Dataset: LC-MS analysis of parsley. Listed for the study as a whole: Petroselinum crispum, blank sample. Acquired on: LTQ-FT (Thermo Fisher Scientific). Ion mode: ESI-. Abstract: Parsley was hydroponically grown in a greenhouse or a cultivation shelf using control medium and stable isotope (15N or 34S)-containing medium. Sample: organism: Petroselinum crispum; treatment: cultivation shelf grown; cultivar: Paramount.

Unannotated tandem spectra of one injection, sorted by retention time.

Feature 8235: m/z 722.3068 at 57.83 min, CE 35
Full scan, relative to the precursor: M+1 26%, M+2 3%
mz:
201.9068; 254.1369; 255.1765; 260.8607; 306.2251; 307.0801; 308.0741; 395.0405; 397.8110; 443.4871; 449.4013; 467.3250; 492.1432; 494.2687; 519.2689; 525.2707; 541.5566; 542.6573; 546.5494; 547.8926; 565.6428; 593.4416; 626.1573; 628.1294; 648.4634; 660.5565; 662.5421; 669.9932; 675.8544; 676.6683; 677.7780; 678.4745; 691.4621; 703.5988; 704.5152; 707.2379
RelativeIntensity:
10; 22; 8; 8; 100; 54; 11; 17; 8; 9; 11; 9; 23; 8; 17; 14; 9; 13; 33; 8; 11; 37; 9; 16; 9; 9; 13; 11; 10; 8; 10; 50; 12; 38; 80; 10

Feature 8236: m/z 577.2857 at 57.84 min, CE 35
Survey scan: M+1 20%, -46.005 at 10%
mz:
175.1963; 225.0656; 305.9952; 320.3452; 342.9116; 381.3894; 397.2845; 427.3558; 433.1920; 447.8190; 455.1857; 489.2123; 491.0352; 493.0245; 515.5276; 517.1177; 519.2445; 531.3858; 533.1554; 533.8901; 538.3607; 547.4110; 548.3939; 555.4537; 559.3246
RelativeIntensity:
1; 2; 2; 2; 1; 1; 1; 1; 2; 2; 2; 1; 2; 1; 1; 1; 1; 100; 5; 6; 2; 2; 1; 2; 6

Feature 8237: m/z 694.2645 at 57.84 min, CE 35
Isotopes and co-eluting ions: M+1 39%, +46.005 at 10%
mz:
306.0789; 355.3739; 365.3495; 372.1688; 416.3383; 436.3044; 474.3274; 484.3877; 518.2734; 536.3022; 542.4589; 546.3942; 560.2343; 564.3372; 565.4805; 576.2705; 578.2871; 580.4722; 590.4998; 592.4324; 594.3306; 597.7219; 604.1731; 614.3433; 622.5289; 631.6166; 632.4480; 634.1152; 646.4899; 648.6582; 650.2381; 653.6265; 658.3277; 660.1687; 662.0554; 676.2873
RelativeIntensity:
5; 2; 3; 3; 3; 4; 4; 7; 29; 3; 3; 5; 7; 3; 8; 18; 11; 3; 3; 5; 100; 5; 3; 8; 2; 2; 5; 30; 13; 5; 11; 2; 17; 5; 4; 76

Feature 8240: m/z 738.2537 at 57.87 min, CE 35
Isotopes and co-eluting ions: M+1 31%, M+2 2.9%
mz:
254.0517; 272.1203; 275.2480; 288.2636; 306.2341; 385.4747; 396.4316; 406.3804; 413.2672; 431.3018; 465.2214; 518.3005; 530.3610; 562.2844; 564.3050; 576.3871; 594.3920; 609.1914; 616.2560; 620.4258; 631.9955; 638.3726; 646.5646; 658.4020; 660.5200; 664.9131; 676.2640; 677.1364; 678.3505; 690.2915; 693.5128; 694.2379; 702.2998; 707.8230; 708.4700; 720.2536
RelativeIntensity:
2; 6; 1; 3; 17; 1; 1; 1; 2; 6; 3; 23; 3; 100; 5; 5; 8; 1; 2; 1; 2; 1; 2; 6; 1; 3; 17; 1; 4; 3; 4; 33; 23; 1; 5; 70

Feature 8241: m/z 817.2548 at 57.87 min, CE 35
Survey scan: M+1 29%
mz:
250.1055; 273.3162; 288.0178; 299.2103; 301.2263; 306.0578; 414.7960; 457.0874; 476.1880; 509.2450; 546.9833; 603.4150; 605.0754; 617.1241; 621.3835; 637.1849; 639.7920; 645.3860; 649.7773; 655.5542; 668.0478; 696.4090; 717.0904; 721.2847; 726.6218; 729.4946; 737.5164; 745.5287; 757.1586; 772.3081; 773.4742; 779.4845; 780.5766; 796.7547; 798.4214; 799.4364
RelativeIntensity:
2; 3; 2; 8; 4; 5; 3; 2; 6; 4; 3; 9; 5; 3; 5; 4; 2; 3; 18; 3; 4; 3; 3; 2; 5; 4; 3; 4; 2; 10; 100; 3; 2; 6; 10; 23

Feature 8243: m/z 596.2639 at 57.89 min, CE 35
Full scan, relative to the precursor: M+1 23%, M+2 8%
mz:
178.9255; 210.0904; 235.9512; 253.0034; 254.1877; 260.2327; 270.8944; 272.1310; 286.0295; 290.1847; 291.3223; 304.1166; 306.1681; 323.3162; 355.3166; 372.2220; 401.2779; 416.1356; 434.0585; 435.4338; 468.2443; 482.2322; 484.3672; 500.2671; 509.1612; 534.4084; 536.3093; 546.7062; 549.6035; 552.1458; 553.0305; 564.2971; 565.3145; 576.7716; 578.2706; 579.7596
RelativeIntensity:
3; 16; 4; 4; 39; 4; 3; 100; 9; 4; 4; 57; 34; 26; 11; 3; 3; 3; 8; 12; 11; 9; 5; 6; 7; 8; 10; 6; 7; 11; 3; 30; 4; 4; 19; 3

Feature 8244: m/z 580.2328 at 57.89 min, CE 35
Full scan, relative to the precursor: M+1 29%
mz:
179.0878; 225.9926; 236.7548; 254.1628; 272.2244; 284.0673; 288.1413; 303.9631; 306.0775; 307.2592; 341.3678; 351.1890; 373.2724; 378.3202; 383.4235; 384.3907; 386.4084; 420.4805; 421.4543; 428.3713; 433.2574; 436.4159; 450.9837; 461.5575; 475.4141; 487.3304; 503.2475; 504.3810; 508.3045; 517.5161; 518.4415; 535.3371; 536.3470; 548.4356; 561.4426; 562.2936
RelativeIntensity:
19; 4; 5; 34; 70; 4; 7; 7; 90; 52; 8; 4; 4; 6; 4; 5; 6; 25; 10; 12; 4; 4; 5; 4; 4; 5; 63; 52; 5; 7; 21; 100; 61; 11; 48; 66

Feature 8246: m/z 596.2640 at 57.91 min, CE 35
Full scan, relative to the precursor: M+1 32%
mz:
179.1878; 197.0632; 210.1396; 211.0896; 226.0147; 235.9498; 246.1519; 251.9340; 254.1601; 272.1166; 274.2752; 285.2311; 286.1207; 291.1487; 304.0787; 306.0763; 311.3353; 323.3605; 372.1819; 398.2874; 410.2350; 417.0566; 447.1745; 450.3167; 464.3428; 467.3834; 468.3364; 482.4439; 500.0417; 534.3386; 536.4724; 546.6428; 552.1877; 564.3455; 574.6517; 578.0770
RelativeIntensity:
9; 4; 3; 3; 5; 2; 4; 5; 49; 100; 2; 2; 11; 6; 47; 48; 2; 19; 8; 6; 4; 3; 4; 4; 3; 5; 6; 11; 6; 15; 3; 5; 6; 15; 8; 18

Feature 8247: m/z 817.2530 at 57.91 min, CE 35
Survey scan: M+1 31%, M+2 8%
mz:
426.1973; 436.7161; 479.4249; 486.3741; 488.1982; 505.1130; 506.8384; 520.3143; 538.1365; 547.3672; 561.3089; 563.1558; 603.2566; 605.2972; 607.0914; 620.2842; 637.3933; 638.3936; 641.4549; 648.7488; 659.8256; 668.3544; 705.3557; 710.2617; 711.2490; 733.3687; 757.9960; 759.2288; 762.2801; 773.3043; 785.3922; 789.3177; 798.3828; 799.3237; 802.4345; 811.3116
RelativeIntensity:
6; 5; 5; 18; 5; 10; 6; 15; 14; 12; 11; 10; 15; 24; 9; 5; 5; 6; 4; 14; 6; 4; 7; 8; 7; 8; 7; 9; 9; 100; 7; 10; 15; 26; 9; 6

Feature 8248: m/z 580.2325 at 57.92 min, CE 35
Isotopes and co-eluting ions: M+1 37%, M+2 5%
mz:
178.9487; 192.1644; 254.1516; 272.1017; 284.1838; 285.1738; 291.2502; 304.3355; 306.1708; 307.0571; 340.8796; 343.2391; 350.3668; 383.2261; 389.3895; 391.1402; 394.2415; 407.3701; 409.5040; 420.3033; 422.4237; 428.4213; 434.9750; 448.3242; 451.2655; 466.1497; 484.3157; 500.5584; 503.2924; 504.3732; 517.5421; 518.4130; 535.4599; 536.4615; 561.4000; 562.2546
RelativeIntensity:
11; 6; 26; 59; 8; 4; 8; 7; 100; 44; 4; 5; 6; 4; 5; 7; 5; 5; 6; 16; 5; 19; 5; 5; 6; 7; 6; 7; 31; 59; 13; 9; 73; 56; 18; 59

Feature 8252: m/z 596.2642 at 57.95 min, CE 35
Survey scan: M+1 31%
mz:
178.9576; 196.9052; 207.9030; 209.9603; 228.1064; 235.9352; 251.8657; 254.0718; 272.1329; 286.0377; 288.2905; 304.1357; 306.2001; 310.2039; 323.2631; 372.3010; 381.4010; 398.2196; 407.0532; 420.3384; 424.2805; 442.0058; 449.3754; 468.1402; 482.0837; 511.2346; 516.3276; 533.2829; 534.3132; 549.8489; 552.4737; 558.2761; 560.2474; 564.3246; 576.8021; 578.0683
RelativeIntensity:
6; 2; 4; 8; 1; 2; 2; 48; 100; 5; 3; 40; 27; 2; 14; 4; 2; 5; 3; 1; 4; 4; 2; 2; 3; 2; 3; 2; 4; 3; 8; 2; 6; 23; 2; 17

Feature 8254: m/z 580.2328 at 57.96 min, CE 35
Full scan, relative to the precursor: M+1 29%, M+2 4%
mz:
178.9536; 254.1985; 264.2162; 268.0544; 272.1282; 284.2586; 304.2731; 306.0560; 307.2070; 342.2371; 348.0970; 351.1556; 365.9580; 383.3013; 410.1886; 420.2243; 427.2750; 428.2436; 435.3331; 436.3360; 450.4183; 451.3899; 452.2884; 466.4236; 484.2509; 501.6544; 503.3812; 504.2853; 517.3970; 518.3497; 535.3441; 536.3002; 548.2595; 560.6225; 561.3609; 562.3716
RelativeIntensity:
18; 38; 6; 8; 71; 24; 11; 100; 56; 7; 6; 6; 8; 14; 14; 35; 7; 35; 13; 11; 7; 8; 8; 8; 11; 10; 64; 35; 20; 16; 95; 54; 6; 6; 62; 70
